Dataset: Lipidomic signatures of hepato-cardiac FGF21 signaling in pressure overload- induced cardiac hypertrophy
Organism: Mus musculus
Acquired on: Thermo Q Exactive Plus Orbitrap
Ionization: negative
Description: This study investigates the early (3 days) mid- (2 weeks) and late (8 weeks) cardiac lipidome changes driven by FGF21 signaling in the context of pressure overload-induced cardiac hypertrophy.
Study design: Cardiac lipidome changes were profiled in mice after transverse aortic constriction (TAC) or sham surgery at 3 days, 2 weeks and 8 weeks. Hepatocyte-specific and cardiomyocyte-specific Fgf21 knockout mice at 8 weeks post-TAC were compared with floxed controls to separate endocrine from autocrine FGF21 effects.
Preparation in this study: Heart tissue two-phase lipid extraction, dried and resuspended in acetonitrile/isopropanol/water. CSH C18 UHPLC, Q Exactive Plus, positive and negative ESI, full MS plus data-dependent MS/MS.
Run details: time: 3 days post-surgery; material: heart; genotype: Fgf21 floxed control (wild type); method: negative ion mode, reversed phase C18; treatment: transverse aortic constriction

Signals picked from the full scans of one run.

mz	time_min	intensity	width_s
481.333	7.81	5.8e4	17
212.910	7.82	1.9e5	11
351.009	7.82	1.2e5	38
317.004	7.82	5.8e4	21
272.997	7.84	5.9e4	10
557.025	7.84	5.8e4	17
787.598	7.85	1.8e5	10
255.026	7.85	8.5e4	37
863.437	7.86	1.7e5	8
212.997	7.86	9.0e4	6
431.016	7.86	8.4e4	52
511.022	7.86	6.3e4	7
449.007	7.86	5.9e4	13
885.414	7.87	7.9e4	4
659.036	7.87	6.2e4	8
477.018	7.89	6.8e4	37
621.038	7.89	6.0e4	26
513.019	7.90	8.7e4	27
888.450	7.90	8.0e4	5
445.032	7.90	7.0e4	32
215.092	7.90	6.0e4	39
641.025	7.91	6.7e4	23
625.031	7.91	6.2e4	54
230.988	7.91	6.0e4	7
890.465	7.92	1.6e5	9
285.000	7.92	8.3e4	8
815.504	7.93	1.3e5	13
307.002	7.93	7.9e4	6
507.028	7.93	6.9e4	13
347.014	7.93	6.5e4	14
760.529	7.93	6.2e4	16
892.405	7.94	1.4e5	11
816.439	7.94	1.3e5	5
891.406	7.94	9.7e4	10
736.552	7.94	9.1e4	13
673.051	7.94	6.9e4	32
897.447	7.95	2.0e5	16
747.185	7.95	1.1e5	10
381.020	7.95	7.8e4	19
559.021	7.95	5.8e4	6
568.495	7.97	1.1e5	6
587.016	7.97	6.2e4	16
665.044	7.97	6.0e4	5
761.534	7.97	5.8e4	6
911.566	7.98	2.4e5	9
876.470	7.98	1.4e5	9
890.404	7.98	1.1e5	9
889.405	7.98	9.9e4	11
245.004	7.98	9.4e4	12
332.998	7.98	9.2e4	23
731.489	7.98	6.9e4	6
865.412	7.98	6.6e4	8
814.501	7.99	2.4e5	14
860.581	7.99	1.0e5	12
655.060	7.99	7.5e4	7
477.038	7.99	7.3e4	26
575.035	7.99	6.6e4	9
201.112	7.99	6.5e4	9
886.406	7.99	6.2e4	9
220.887	8.00	2.2e5	2
745.843	8.00	9.5e4	9
194.923	8.00	8.7e4	16
249.016	8.00	8.6e4	37
187.941	8.00	8.1e4	19
641.045	8.00	6.9e4	32
591.028	8.00	6.6e4	7
799.549	8.01	1.0e5	12
399.010	8.01	8.2e4	28
651.029	8.01	7.8e4	15
157.900	8.02	9.5e4	6
230.988	8.02	8.1e4	12
745.850	8.02	6.1e4	3
627.029	8.03	7.2e4	26
667.061	8.03	6.9e4	6
190.993	8.03	6.8e4	42
839.591	8.04	9.5e4	12
559.041	8.04	8.9e4	19
792.567	8.04	6.5e4	6
503.016	8.04	6.2e4	40
427.041	8.04	6.0e4	10
587.035	8.04	5.9e4	19
1488.043	8.06	8.9e4	7
285.000	8.06	8.1e4	4
609.038	8.06	7.3e4	39
800.555	8.06	7.1e4	3
545.026	8.06	7.1e4	12
637.032	8.06	7.0e4	23
623.017	8.06	6.7e4	5
224.996	8.06	6.6e4	12
331.023	8.06	6.5e4	12
154.991	8.06	6.0e4	10
411.010	8.06	5.9e4	10
621.038	8.07	8.3e4	17
609.019	8.07	5.9e4	13
625.050	8.07	5.9e4	8
517.031	8.07	5.8e4	12
413.026	8.08	8.7e4	55
589.032	8.08	8.2e4	10
885.413	8.08	7.8e4	3
425.025	8.08	6.8e4	12
531.010	8.08	6.2e4	14
579.064	8.08	6.1e4	10
483.009	8.09	7.2e4	83
573.057	8.09	6.1e4	8
675.047	8.09	5.8e4	38
267.010	8.11	7.8e4	24
525.019	8.11	6.7e4	14
183.006	8.11	6.3e4	11
164.996	8.11	5.8e4	7
925.453	8.12	2.2e5	8
924.454	8.12	8.7e4	5
601.031	8.12	7.1e4	10
315.008	8.12	6.7e4	15
449.024	8.12	6.1e4	14
915.422	8.14	6.7e4	8
321.018	8.14	6.0e4	27
848.581	8.15	2.9e5	10
889.453	8.15	1.7e5	9
161.912	8.15	8.4e4	18
669.039	8.15	7.9e4	10
431.016	8.15	7.7e4	22
195.006	8.15	6.2e4	9
281.005	8.15	6.0e4	16
242.176	8.16	6.7e4	30
193.086	8.16	6.6e4	4
209.003	8.17	6.5e4	12
617.025	8.17	5.9e4	18
493.050	8.17	5.8e4	12
841.520	8.18	1.0e5	11
599.035	8.18	6.0e4	24
916.420	8.18	5.8e4	9
808.550	8.19	8.9e4	10
539.034	8.19	6.8e4	7
591.047	8.20	7.1e4	21
217.009	8.20	6.0e4	15
541.051	8.20	6.0e4	10
902.464	8.20	5.8e4	3
840.517	8.22	1.8e5	13
918.421	8.22	7.6e4	9
299.015	8.22	6.8e4	34
274.996	8.22	6.8e4	12
659.016	8.22	6.6e4	5
923.464	8.23	2.4e5	12
349.013	8.23	8.1e4	61
577.032	8.23	7.6e4	38
348.993	8.23	5.8e4	31
449.006	8.24	7.0e4	28
535.022	8.24	6.7e4	31
158.892	8.24	5.8e4	11
902.487	8.25	9.2e4	10
418.997	8.25	6.2e4	26
295.001	8.25	6.1e4	31
339.200	8.26	8.5e4	63
1071.388	8.26	7.3e4	14
913.427	8.26	7.0e4	11
734.514	8.26	6.5e4	10
331.003	8.26	6.5e4	31
159.977	8.27	1.9e5	67
1069.389	8.28	9.1e4	10
230.988	8.28	7.6e4	8
297.163	8.28	7.3e4	33
938.449	8.28	6.6e4	7
239.014	8.28	6.5e4	24
219.004	8.28	6.5e4	29
451.003	8.28	6.0e4	27
240.990	8.28	6.0e4	45
911.429	8.29	1.8e5	7
1070.388	8.29	9.9e4	10
989.446	8.29	6.4e4	7
481.013	8.29	6.3e4	42
473.283	8.30	1.2e5	23
245.004	8.30	1.0e5	28
762.566	8.30	7.6e4	26
563.033	8.30	6.4e4	29
533.042	8.32	8.1e4	27
623.034	8.32	6.8e4	28
303.007	8.32	6.7e4	44
248.999	8.32	6.4e4	41
327.008	8.32	6.1e4	25
619.021	8.32	6.0e4	38
222.999	8.33	1.1e5	29
230.988	8.33	7.4e4	6
641.025	8.33	6.1e4	16
274.996	8.35	6.4e4	20
805.559	8.35	6.2e4	7
301.956	8.36	1.7e5	15
287.904	8.36	1.4e5	14
265.011	8.36	1.0e5	44
788.572	8.37	2.8e5	12
897.459	8.37	1.6e5	10
293.176	8.37	9.6e4	29
154.991	8.37	7.4e4	27
849.457	8.37	6.4e4	13
347.014	8.37	5.9e4	16
256.906	8.38	9.7e4	16
267.006	8.38	8.2e4	75
445.012	8.38	7.0e4	62
467.014	8.38	6.3e4	21
218.988	8.39	1.4e5	41
864.450	8.39	1.3e5	14
